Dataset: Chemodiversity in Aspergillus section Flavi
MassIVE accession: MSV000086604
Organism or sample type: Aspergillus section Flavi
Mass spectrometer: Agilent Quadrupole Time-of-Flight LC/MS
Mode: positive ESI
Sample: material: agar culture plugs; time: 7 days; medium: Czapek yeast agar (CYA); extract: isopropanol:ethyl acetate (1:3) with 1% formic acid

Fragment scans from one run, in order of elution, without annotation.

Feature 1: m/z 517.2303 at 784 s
TOP, 50-100% at m/z 241.154.
HIGH, 20-50% at m/z 227.139.
MID, 5-20% at m/z 59.060	242.157	223.143.
LOW, 0-5% at m/z 209.127	169.098	228.147	137.070	138.080.

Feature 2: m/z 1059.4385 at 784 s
TOP, 50-100% at m/z 819.292.
HIGH, 20-50% at m/z 833.312.
MID, 5-20% at m/z 1059.434	801.274	818.293	597.148.
LOW, 0-5% at m/z 796.270	549.169	819.699	820.594.

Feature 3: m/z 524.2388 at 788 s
TOP, 50-100% at m/z 524.239	241.155.
MID, 5-20% at m/z 223.144	242.158.

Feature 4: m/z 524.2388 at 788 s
TOP, 50-100% at m/z 241.155.
MID, 5-20% at m/z 223.144	169.097	242.158.
LOW, 0-5% at m/z 151.085	224.145.

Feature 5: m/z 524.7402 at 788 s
TOP, 50-100% at m/z 241.155	524.741.
MID, 5-20% at m/z 223.144	242.158.
LOW, 0-5% at m/z 483.299	243.161.

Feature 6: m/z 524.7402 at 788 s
TOP, 50-100% at m/z 241.155.
MID, 5-20% at m/z 223.144	242.158	169.097.
LOW, 0-5% at m/z 151.086	224.147	206.141.

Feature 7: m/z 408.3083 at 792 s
TOP, 50-100% at m/z 81.018	250.178.
HIGH, 20-50% at m/z 266.173	94.027.
MID, 5-20% at m/z 136.073	164.106	206.150	221.175	137.081	108.042.

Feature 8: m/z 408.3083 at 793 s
TOP, 50-100% at m/z 250.178	81.019.
HIGH, 20-50% at m/z 178.120.
MID, 5-20% at m/z 192.136	136.074	94.026	266.171	248.158	206.150	200.042.

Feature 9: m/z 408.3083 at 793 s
TOP, 50-100% at m/z 94.026	81.019	96.088.
HIGH, 20-50% at m/z 136.993	180.162	95.033	212.993	113.034	131.960	279.215.

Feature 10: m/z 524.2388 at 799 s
TOP, 50-100% at m/z 241.154.
HIGH, 20-50% at m/z 223.144.
MID, 5-20% at m/z 242.158	169.097.
LOW, 0-5% at m/z 205.134	206.140	241.200.

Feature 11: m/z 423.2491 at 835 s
TOP, 50-100% at m/z 341.195	185.010	170.995.
HIGH, 20-50% at m/z 158.993	227.049	283.118	239.148	321.167	156.977	153.020.

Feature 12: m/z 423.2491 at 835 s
TOP, 50-100% at m/z 139.004	156.978.
HIGH, 20-50% at m/z 127.006	107.084	253.074	143.981	98.960.
MID, 5-20% at m/z 124.988	185.010	98.972.

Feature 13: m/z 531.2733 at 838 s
TOP, 50-100% at m/z 119.085.
MID, 5-20% at m/z 133.065	91.053.
LOW, 0-5% at m/z 111.043	99.043	105.068	69.033	129.054	163.087	55.017.

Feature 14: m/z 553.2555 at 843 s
TOP, 50-100% at m/z 553.258.
HIGH, 20-50% at m/z 59.060.
MID, 5-20% at m/z 419.181	285.109	549.994	234.153	285.132.
LOW, 0-5% at m/z 433.531	68.995	59.090.

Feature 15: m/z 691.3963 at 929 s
TOP, 50-100% at m/z 691.397.
HIGH, 20-50% at m/z 184.072	98.097	407.232	601.557.
MID, 5-20% at m/z 633.547	503.415	341.188.
LOW, 0-5% at m/z 184.142.

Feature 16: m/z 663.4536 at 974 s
TOP, 50-100% at m/z 495.265	439.203.
HIGH, 20-50% at m/z 383.141.
MID, 5-20% at m/z 551.326	57.070.
LOW, 0-5% at m/z 327.078	496.268	440.206	136.075.

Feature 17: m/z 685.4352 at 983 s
TOP, 50-100% at m/z 685.439.
MID, 5-20% at m/z 667.644.
LOW, 0-5% at m/z 282.281	681.634	666.643	681.163	671.558	60.927	682.663	681.566.

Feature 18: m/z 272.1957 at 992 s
TOP, 50-100% at m/z 272.196.
MID, 5-20% at m/z 128.105	185.127	231.131.
LOW, 0-5% at m/z 230.117	88.082	262.233	116.071.

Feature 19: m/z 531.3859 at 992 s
TOP, 50-100% at m/z 531.388.
MID, 5-20% at m/z 59.059.
LOW, 0-5% at m/z 528.708	528.849.

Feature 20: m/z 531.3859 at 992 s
TOP, 50-100% at m/z 531.387.
MID, 5-20% at m/z 329.193	361.200	349.187	410.673.
LOW, 0-5% at m/z 510.377	303.989.

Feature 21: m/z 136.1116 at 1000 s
TOP, 50-100% at m/z 136.111.
HIGH, 20-50% at m/z 121.087.

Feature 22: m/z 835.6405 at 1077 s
TOP, 50-100% at m/z 835.638.
HIGH, 20-50% at m/z 235.129.
MID, 5-20% at m/z 555.402	623.498	553.386	379.205.
LOW, 0-5% at m/z 601.515	121.102	263.236	533.411.

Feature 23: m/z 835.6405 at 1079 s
TOP, 50-100% at m/z 835.642.
HIGH, 20-50% at m/z 235.131.
MID, 5-20% at m/z 555.400	195.133	623.502	95.084	553.387	601.471	825.780	601.511.

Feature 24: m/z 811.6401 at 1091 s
TOP, 50-100% at m/z 811.642.
MID, 5-20% at m/z 715.232	809.446.
LOW, 0-5% at m/z 806.405	807.343	806.263	807.057.

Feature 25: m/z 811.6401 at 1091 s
TOP, 50-100% at m/z 811.641.
MID, 5-20% at m/z 533.422.
LOW, 0-5% at m/z 599.496	805.959	755.396	807.009	458.087	806.921.

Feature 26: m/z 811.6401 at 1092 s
TOP, 50-100% at m/z 811.644.
HIGH, 20-50% at m/z 235.131	533.422.
MID, 5-20% at m/z 555.406	165.089	84.910	65.041	529.386	527.374	807.294.

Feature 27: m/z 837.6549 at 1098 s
TOP, 50-100% at m/z 837.656.
HIGH, 20-50% at m/z 557.418.
MID, 5-20% at m/z 555.402	235.129	158.963	84.910	616.102	625.521	603.532.
LOW, 0-5% at m/z 681.023.

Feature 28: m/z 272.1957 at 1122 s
TOP, 50-100% at m/z 272.196.
MID, 5-20% at m/z 185.128	88.075	86.059	128.106.

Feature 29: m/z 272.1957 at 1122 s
TOP, 50-100% at m/z 88.076.
HIGH, 20-50% at m/z 272.195	185.127.

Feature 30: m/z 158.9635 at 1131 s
TOP, 50-100% at m/z 84.958	144.079	88.075.
MID, 5-20% at m/z 124.121.

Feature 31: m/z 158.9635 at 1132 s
TOP, 50-100% at m/z 68.982.
HIGH, 20-50% at m/z 117.056	67.083.
LOW, 0-5% at m/z 119.383.
